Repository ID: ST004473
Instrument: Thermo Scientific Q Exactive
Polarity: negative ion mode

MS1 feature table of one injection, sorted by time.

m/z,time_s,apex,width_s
95.010,1075,1.2e5,21
140.964,1077,2.9e5,4
123.989,1078,3.5e4,53
97.000,1079,2.6e5,10
365.052,1080,6.7e4,58
291.055,1080,3.3e4,19
91.030,1081,6.5e4,13
96.985,1081,6.7e4,30
309.105,1081,6.0e4,20
145.042,1082,1.7e5,9
239.040,1083,6.6e4,16
229.081,1083,1.6e5,21
230.076,1084,1.7e5,19
91.030,1084,7.4e4,4
235.079,1084,6.8e4,18
110.072,1084,4.0e4,25
155.066,1085,1.0e5,10
267.094,1085,1.0e5,16
277.090,1085,6.2e4,21
141.036,1085,4.1e4,6
143.083,1086,4.0e4,7
185.091,1086,2.7e5,21
78.981,1086,9.1e4,21
178.060,1087,2.5e5,21
195.086,1087,3.7e5,21
96.960,1087,1.8e5,2
341.192,1087,7.2e4,15
257.087,1087,3.6e4,22
243.075,1088,9.1e4,25
313.186,1088,7.0e4,21
98.975,1088,6.0e4,18
337.111,1088,3.7e4,23
140.964,1089,3.8e5,13
265.057,1089,3.3e5,24
156.998,1089,1.7e5,33
93.046,1089,6.7e4,27
385.016,1089,5.5e4,29
375.067,1089,4.3e4,24
258.082,1089,3.5e4,22
96.939,1090,2.8e5,23
